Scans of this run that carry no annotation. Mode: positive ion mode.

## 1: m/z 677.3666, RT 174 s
677.364 999
365.136 317
337.105 182
674.358 179
674.856 166
366.137 88
133.083 81
675.359 53
666.382 47
89.054 41
666.863 37
177.109 37
674.270 26
144.077 23

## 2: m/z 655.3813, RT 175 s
337.106 999
338.109 712
133.084 185
177.108 133
89.055 121
653.343 88
327.199 77
339.109 72
239.151 70
652.330 62
459.277 60
382.727 58
301.004 46
481.243 46

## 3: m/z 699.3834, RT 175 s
699.376 999
696.366 281
696.866 143
697.369 113
688.382 94
133.083 90
89.057 75
644.013 43
697.873 36
349.187 32
337.107 31
419.231 28
689.394 26
688.874 25

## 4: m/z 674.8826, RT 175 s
337.109 999
365.137 898
133.083 746
89.057 548
666.368 455
666.885 379
177.110 329
667.366 266
134.090 257
195.123 257
672.275 257
558.332 249
283.174 232
671.193 211

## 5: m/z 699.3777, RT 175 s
699.377 999
696.367 205
696.872 180
697.380 105
133.085 95
688.382 57
437.235 53
481.261 42
688.890 42
89.056 38
239.153 28
689.898 28
243.125 27
287.158 26

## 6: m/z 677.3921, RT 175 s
365.135 999
674.352 627
337.105 569
133.082 526
674.868 410
283.174 266
89.056 237
366.139 199
469.113 188
265.165 167
675.346 167
177.115 165
239.139 165
419.237 144

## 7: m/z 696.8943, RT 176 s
133.084 999
177.113 832
239.151 780
688.891 780
89.053 771
688.390 605
283.178 517
282.091 500
590.172 447
662.801 403
582.254 386
243.122 368
677.392 368
411.051 315

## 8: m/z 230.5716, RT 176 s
105.031 999
197.011 510
149.055 366
179.002 328
215.023 300
207.055 255
225.063 172
163.026 159
160.992 140
150.062 137
145.019 118
106.030 94
181.037 80
180.006 49

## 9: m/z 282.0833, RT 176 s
282.083 999
105.030 647
230.071 433
149.058 281
267.051 193
106.032 176
179.004 129
181.045 129
245.071 129
221.064 108
160.995 102
229.022 95
271.076 75
151.146 68

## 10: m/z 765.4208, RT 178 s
765.415 999
762.932 146
763.446 110
754.426 66
755.432 56
762.399 45
133.080 40
762.450 29
137.055 27
219.120 27
131.075 20
227.138 20
746.257 20
87.040 19

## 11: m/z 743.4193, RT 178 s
740.392 999
177.111 593
89.055 454
740.905 401
331.172 326
133.083 310
371.226 299
504.266 278
503.336 262
741.409 262
732.912 251
666.891 230
175.100 224
459.287 219

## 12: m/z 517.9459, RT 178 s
517.943 999
515.936 659
516.271 356
501.229 83
233.071 68
250.057 63
509.716 63
261.122 62
383.103 62
259.328 58
406.148 57
345.172 55
367.922 55
133.086 54

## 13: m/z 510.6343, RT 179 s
89.054 999
133.085 665
177.112 298
337.106 274
283.180 217
137.059 184
481.261 180
221.139 169
180.100 165
95.045 153
131.071 153
135.092 150
226.138 147
508.277 138

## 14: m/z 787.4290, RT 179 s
787.430 999
784.925 182
784.429 111
393.212 70
116.066 67
437.531 66
349.184 64
654.280 57
289.167 53
494.252 50
350.118 49
785.482 47
133.086 46
776.937 45

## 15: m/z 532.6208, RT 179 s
532.617 999
530.945 314
530.615 210
89.057 141
133.083 126
487.558 106
163.030 78
530.284 74
337.105 72
443.095 72
476.003 69
177.119 65
278.127 63
523.600 63

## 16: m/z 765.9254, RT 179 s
765.916 999
133.081 815
89.056 447
762.916 411
754.424 386
762.416 343
177.120 257
646.782 257
135.074 251
763.432 251
371.197 239
525.284 239
763.096 239
331.166 227

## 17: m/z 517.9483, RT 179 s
517.942 999
516.275 332
515.943 299
89.059 180
305.181 155
149.056 126
125.062 120
130.998 117
146.093 99
195.114 99
404.205 93
177.113 90
343.180 87
512.159 87

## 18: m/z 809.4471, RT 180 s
809.441 999
806.944 306
806.428 145
133.084 132
798.459 126
175.094 101
412.945 101
624.002 86
622.030 82
786.115 80
807.432 75
738.784 73
540.505 69
592.829 69

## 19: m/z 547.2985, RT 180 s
337.104 999
547.293 456
545.287 357
233.077 233
338.112 195
545.617 185
496.600 95
133.084 82
89.060 78
532.575 69
544.622 62
545.207 62
177.108 60
217.098 60

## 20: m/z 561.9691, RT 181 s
561.972 999
89.057 339
559.964 310
133.082 209
560.305 201
393.206 171
337.104 149
149.056 117
239.153 117
177.114 114
560.261 111
167.091 106
240.170 103
554.623 90

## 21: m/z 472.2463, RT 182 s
303.170 999
347.161 835
472.246 550
180.102 269
348.161 215
181.105 171
304.175 149
293.189 133
318.897 107
469.255 104
180.076 101
396.087 98
351.829 95
213.106 92

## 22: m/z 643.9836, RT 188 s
641.199 999
641.006 835
602.016 770
477.245 622
605.484 606
445.198 590
267.135 557
503.187 557
432.508 524
491.155 524
202.131 508
574.370 508
329.105 475
448.951 475

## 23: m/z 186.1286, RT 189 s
163.115 999
181.125 447
145.103 191
127.093 184
186.126 182
95.013 117
121.096 72
123.083 63
75.022 61
143.090 56
157.014 56
93.033 54
184.077 52
146.960 49

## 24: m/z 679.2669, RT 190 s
365.136 999
337.105 451
366.139 202
338.101 63
367.143 63
598.668 50
270.017 38
159.090 37
614.207 36
265.100 35
160.981 32
473.156 32
571.280 32
279.046 31

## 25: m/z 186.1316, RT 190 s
163.112 999
181.125 329
145.106 293
127.094 280
75.018 248
186.129 161
79.084 139
128.961 122
165.119 119
164.118 116
162.062 110
182.974 93
146.096 87
176.034 74

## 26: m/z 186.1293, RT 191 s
163.112 999
186.130 327
145.102 319
181.125 308
127.088 158
163.938 127
128.067 93
144.001 93
164.102 90
142.997 82
118.941 79
117.974 73
146.050 65
114.948 59

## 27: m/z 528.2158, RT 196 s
528.217 999
166.085 241
403.135 201
403.169 124
468.190 118
344.975 111
511.047 111
469.193 105
244.988 99
414.002 99
420.139 99
229.075 96
371.071 96
489.048 96

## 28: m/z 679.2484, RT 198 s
365.136 999
337.110 719
366.141 209
338.108 93
388.165 52
363.913 50
546.577 50
335.177 47
369.248 47
408.669 47
143.063 44
556.188 44
207.122 43
499.559 43

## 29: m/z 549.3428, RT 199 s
549.341 999
337.106 373
300.182 352
338.108 184
301.185 163
425.265 141
299.174 100
424.258 82
233.073 77
339.120 76
507.815 65
426.266 61
484.079 46
495.248 46

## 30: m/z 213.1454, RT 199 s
213.145 999
149.041 108
137.096 86
97.096 83
181.082 80
190.089 69
149.010 64
172.955 64
211.168 61
136.119 55
120.086 53
197.008 50
178.998 44

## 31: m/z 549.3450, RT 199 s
549.346 999
337.105 433
300.182 193
233.081 143
299.177 128
424.258 106
338.101 90
425.275 65
283.030 42
426.270 38
389.042 36
408.099 36
176.059 34
546.174 33

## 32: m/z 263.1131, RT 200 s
261.111 999
263.115 618
138.990 137
225.103 133
241.071 133
241.097 128
245.157 119
139.033 115
131.007 110
209.043 105
221.031 105
154.985 101
243.063 92
218.963 82

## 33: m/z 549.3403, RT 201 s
337.105 999
549.341 382
338.107 307
300.195 174
233.081 149
339.119 130
236.042 118
311.072 118
547.339 109
365.152 96
227.153 93
450.132 93
270.117 90
406.947 90

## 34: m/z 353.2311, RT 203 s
353.230 999
309.097 107
284.160 83
351.209 70
305.156 66
243.137 64
280.053 62
330.140 62
337.132 60
182.974 55
292.811 55
336.210 55
323.097 51
203.179 47

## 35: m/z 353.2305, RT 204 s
353.231 999
246.152 105
318.002 83
277.050 80
294.358 80
239.200 77
331.102 77
293.128 66
214.045 61
248.939 61
160.990 58
351.038 58
273.084 55
333.059 55

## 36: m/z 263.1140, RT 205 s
261.108 999
263.114 265
226.135 36
236.004 33
157.119 30
241.097 29
205.001 28
237.980 27
241.076 27
200.854 26
253.115 26
205.047 23
197.013 21

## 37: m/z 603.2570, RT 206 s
365.138 999
261.108 314
366.143 203
296.098 46
200.064 36
295.078 32
363.178 30
301.161 27
263.120 26
561.003 23
229.061 22
397.095 22
408.057 22
260.953 21

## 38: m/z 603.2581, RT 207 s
365.135 999
261.110 394
366.141 206
262.111 75
296.111 62
235.100 39
478.240 35
584.881 33
180.102 31
239.180 30
291.149 30
322.989 30
224.030 29
444.006 29

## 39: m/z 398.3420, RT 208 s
398.344 999
338.110 65
360.000 53
337.103 42
149.052 41
396.323 32
377.026 31
373.974 28
210.963 27
326.680 27
261.217 26
105.028 23
193.163 23
204.904 23

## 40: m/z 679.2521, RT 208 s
365.135 999
337.105 485
366.140 164
485.111 42
338.101 36
502.450 33
598.163 33
307.198 32
437.194 32
551.594 32
592.011 32
328.942 31
211.150 30
424.219 29

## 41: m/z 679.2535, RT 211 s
365.138 999
337.104 492
366.140 191
367.152 68
338.091 66
338.117 56
677.639 55
391.206 46
223.054 43
149.060 42
337.042 40
506.701 40
283.149 38
658.008 38

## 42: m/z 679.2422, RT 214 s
365.134 999
337.104 685
366.140 314
338.108 275
424.705 62
485.463 60
495.462 58
519.752 57
337.140 53
583.953 52
476.869 50
587.156 47
385.192 45
413.456 45

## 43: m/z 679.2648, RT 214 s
365.138 999
337.105 542
366.143 284
338.109 137
367.144 54
598.638 51
675.451 45
337.144 44
146.095 36
366.199 36
335.946 32
442.082 32
479.257 31
452.220 28

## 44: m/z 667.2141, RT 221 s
353.100 999
337.103 268
354.102 218
338.111 85
355.108 39
343.954 32
194.077 30
622.026 29
412.756 28
149.065 27
623.033 27
523.304 26
277.052 25
353.189 25

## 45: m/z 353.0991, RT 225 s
353.100 999
81.023 75
256.242 75
313.163 75
351.197 73
297.708 66
299.078 66
315.193 66
198.084 64
229.926 64
348.999 64
295.069 61
262.231 54
317.009 54

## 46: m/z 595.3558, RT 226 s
180.102 999
305.185 633
181.102 99
293.191 92
306.191 84
303.164 73
282.077 63
359.076 55
500.533 54
175.115 52
378.085 52
436.248 49
305.143 45
439.156 44

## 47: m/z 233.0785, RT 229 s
233.078 999
215.022 129
210.067 86
99.981 80
124.084 66
226.958 60
170.937 55
105.032 49

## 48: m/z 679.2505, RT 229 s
365.135 999
337.108 648
366.136 330
338.107 300
158.023 70
510.504 66
550.016 66
638.054 64
407.981 59
676.205 59
510.965 57
617.920 55
544.986 53
367.144 51

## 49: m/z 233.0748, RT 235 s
233.078 999
208.993 147
134.958 123
145.016 99
180.996 96
192.052 86
125.067 82
113.957 79
209.064 72
191.939 65

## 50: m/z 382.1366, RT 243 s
359.215 999
187.008 964
339.190 930
238.045 826
341.962 826
185.130 758
365.275 758
170.914 723
274.945 723
340.997 689
369.213 689
231.129 654
342.921 654
382.141 654

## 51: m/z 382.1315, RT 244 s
382.134 999
350.028 420
276.986 397
196.121 329
251.040 295
319.181 284
333.162 284
89.060 273
349.348 273
303.047 250
311.046 250
81.066 238
236.887 238
285.018 238

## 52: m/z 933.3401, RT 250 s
619.225 999
620.226 394
621.227 122
469.048 90
637.233 86
451.039 33
638.238 27
933.340 24
371.081 24
622.226 23
623.215 20
470.053 18
639.227 15
670.331 12

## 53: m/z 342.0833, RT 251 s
149.058 999
283.026 996
105.030 665
239.000 205
265.015 175
342.084 119
163.075 109
284.033 87
212.985 71
150.061 69
200.983 63
285.024 62
106.033 59
182.975 59

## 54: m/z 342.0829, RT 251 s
149.056 999
283.026 994
105.030 768
163.074 326
239.000 258
265.019 188
340.114 184
342.081 177
266.018 119
284.026 114
267.009 89
212.986 80
281.027 73
194.978 70

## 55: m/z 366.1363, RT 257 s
243.097 999
249.062 710
145.038 634
279.159 576
304.055 576
191.101 518
283.019 480
324.890 461
354.016 442
364.240 442
232.924 403
183.117 384
207.124 384
283.106 365

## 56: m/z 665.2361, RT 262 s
337.104 999
351.120 981
338.110 226
352.127 121
622.014 103
663.089 83
308.168 81
153.106 78
584.752 72
327.139 67
637.089 67
420.652 65
256.116 63
244.062 58

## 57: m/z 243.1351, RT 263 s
243.135 999
221.988 116
231.061 90
105.034 84
166.940 67

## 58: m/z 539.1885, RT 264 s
539.193 999
261.120 124
341.176 84
349.656 82
173.096 70
276.085 70
344.108 68
479.906 68
99.986 65
354.238 65
437.025 65
520.006 65
501.327 59
217.157 56

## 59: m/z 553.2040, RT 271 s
553.204 999
551.315 304
149.059 113
550.633 96
551.573 89
333.089 83
523.745 76
218.868 70
550.065 70
167.071 64
292.213 59
247.177 57
409.333 57
464.523 57

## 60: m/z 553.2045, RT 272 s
553.207 999
551.321 183
551.659 172
551.561 68
337.103 55
333.095 51
550.638 51
537.821 38
133.086 37
550.399 36
551.489 33
191.769 32
431.166 31
514.579 31

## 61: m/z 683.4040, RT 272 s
366.142 999
365.135 748
337.107 687
338.109 616
683.413 425
367.140 176
276.159 92
339.111 76
680.362 75
681.404 66
199.091 56
658.586 55
657.401 46
233.126 42

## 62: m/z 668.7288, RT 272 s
668.727 999
667.059 177
291.232 85
367.129 83
365.144 80
149.089 76
666.713 76
133.086 68
146.093 68
147.065 64
163.090 62
407.206 62
441.253 62
190.122 51

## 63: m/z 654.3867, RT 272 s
654.386 999
337.108 899
338.105 217
652.393 113
651.312 105
652.731 93
652.326 76
407.190 69
249.056 54
291.227 54
652.038 54
147.074 52
298.172 52
651.437 48

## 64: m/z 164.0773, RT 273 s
105.031 999
164.077 179
106.029 36
159.101 19
94.873 15
105.003 11
130.065 11

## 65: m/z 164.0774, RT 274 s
105.030 999
164.078 443
106.034 91
153.021 18
81.031 16
145.061 13
107.037 12
119.085 10

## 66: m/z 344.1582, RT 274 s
163.074 999
105.030 132
164.077 104
165.079 10
106.032 10

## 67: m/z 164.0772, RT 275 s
105.030 999
164.079 619
106.034 181

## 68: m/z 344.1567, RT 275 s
163.074 999
105.030 118
164.077 107
106.033 16

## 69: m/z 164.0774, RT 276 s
105.030 999
164.077 313
106.033 105
79.048 14
124.084 11
136.085 11

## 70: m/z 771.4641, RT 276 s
771.461 999
769.484 95
768.980 71
177.111 53
365.138 53
133.083 39
427.103 33
433.047 31
89.055 27
221.135 25
117.085 23
247.208 22
768.456 22
166.088 21

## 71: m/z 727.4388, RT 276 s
727.435 999
724.953 148
725.460 114
133.084 42
177.114 37
89.056 28
247.205 28
221.141 27
155.096 24
265.166 23
291.235 17
166.092 15
199.122 15
724.441 15

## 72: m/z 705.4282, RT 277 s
365.137 999
366.140 185
705.422 121
367.141 18
703.446 11
702.938 10

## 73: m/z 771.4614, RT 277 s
771.459 999
768.983 122
769.476 92
427.105 35
365.135 33
768.443 32
133.083 30
243.145 28
366.147 27
210.117 22
131.073 22
232.129 22
121.064 20
433.065 20

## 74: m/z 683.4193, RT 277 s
365.135 999
366.141 913
337.108 338
133.084 295
680.931 194
681.430 184
338.106 167
177.110 161
367.141 109
221.142 95
247.205 78
680.394 74
124.078 57
291.232 52

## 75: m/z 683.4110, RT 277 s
683.408 999
365.137 135
366.139 129
680.928 113
681.434 60
338.107 51
337.105 48
133.083 44
177.111 36
89.056 27
367.143 26
680.400 22
199.126 20
221.138 17

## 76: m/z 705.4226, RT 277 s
705.422 999
365.136 915
366.141 183
703.445 81
702.941 72
177.112 35
702.416 27
133.086 27
221.141 25
291.232 25
89.055 16
694.432 15
367.145 15
247.207 13

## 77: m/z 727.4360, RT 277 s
727.434 999
724.954 117
725.457 59
133.084 56
166.090 46
177.109 40
144.075 31
724.425 25
210.114 21
291.228 18
89.054 16
199.121 16
289.188 13
407.200 13

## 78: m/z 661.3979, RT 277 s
661.394 999
658.911 43
133.084 42
365.135 41
659.418 38
658.381 35
221.139 33
89.055 30
177.109 30
247.206 27
291.235 23
146.092 14
650.911 14
199.125 13

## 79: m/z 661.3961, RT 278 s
661.396 999
658.917 78
659.413 54
133.085 37
89.056 30
177.111 23
155.097 19
365.136 18
221.140 14
658.388 12
650.909 12
650.403 11
199.124 11
291.232 10

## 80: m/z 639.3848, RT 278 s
639.381 999
636.900 54
637.405 38
177.111 31
89.055 28
133.085 26
155.100 24
636.379 20
291.233 15
339.167 13
199.126 12
338.108 11
124.082 11
210.120 10

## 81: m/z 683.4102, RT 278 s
683.409 999
365.134 64
680.927 54
366.142 52
681.437 41
177.109 32
155.097 28
337.102 26
338.108 23
133.082 22
89.056 18
221.137 14
680.373 13
218.115 12

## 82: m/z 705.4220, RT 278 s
705.420 999
365.141 210
703.443 156
702.941 124
221.136 53
133.086 50
644.014 39
177.111 36
89.053 35
702.411 35
247.205 32
144.073 30
333.216 28
254.139 28

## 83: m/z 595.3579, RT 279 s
595.356 999
133.085 53
593.370 34
592.858 31
165.087 17
243.152 17
155.100 17
144.076 15
265.171 15
177.113 13
199.124 12
89.056 11
221.135 10
298.172 10

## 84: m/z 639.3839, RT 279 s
639.383 999
636.904 99
637.408 57
177.111 47
133.087 34
309.190 21
221.135 20
636.378 20
247.206 18
337.101 18
199.123 17
89.052 16
243.151 14
80.051 14

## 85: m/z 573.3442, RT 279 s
573.343 999
133.083 81
571.346 33
570.336 32
571.014 27
570.860 27
199.125 24
155.099 23
165.093 21
89.056 19
365.138 18
562.850 17
247.210 15
188.114 14

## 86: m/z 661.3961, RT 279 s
661.397 999
658.917 70
659.423 44
221.137 37
146.095 33
265.164 30
133.084 28
177.108 25
144.080 24
650.901 23
199.125 22
659.057 22
166.087 20
595.871 18

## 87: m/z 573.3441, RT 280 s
573.343 999
177.110 29
570.332 27
570.669 27
570.859 22
499.283 22
221.141 17
102.063 15
254.143 15
210.120 14
133.080 13
337.102 13
85.099 12
89.055 12

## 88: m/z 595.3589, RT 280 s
595.355 999
593.385 71
133.084 67
592.872 41
89.057 27
177.110 20
592.349 17
85.096 16
584.861 15
584.372 15
178.104 14
221.129 13
592.405 13
146.101 12

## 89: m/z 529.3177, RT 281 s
529.317 999
177.109 65
526.981 46
526.313 32
526.637 25
455.260 24
89.054 19
527.317 18
243.153 18
133.084 17
199.123 16
254.143 16
163.080 16
291.238 15

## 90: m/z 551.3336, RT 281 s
551.331 999
338.109 46
549.360 34
243.147 33
89.058 26
221.142 25
433.240 24
548.329 23
254.141 23
548.860 23
291.239 22
377.242 22
133.085 20
233.080 20

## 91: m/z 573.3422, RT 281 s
573.339 999
571.339 109
133.084 56
570.333 53
570.864 44
190.132 32
562.353 31
155.096 30
570.662 29
221.135 28
89.057 27
542.680 27
509.959 27
210.125 26

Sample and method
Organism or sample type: Homo sapiens
Mass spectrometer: maXis
Material: feces
Clinical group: healthy
Project: DrugMetabolism
Keywords: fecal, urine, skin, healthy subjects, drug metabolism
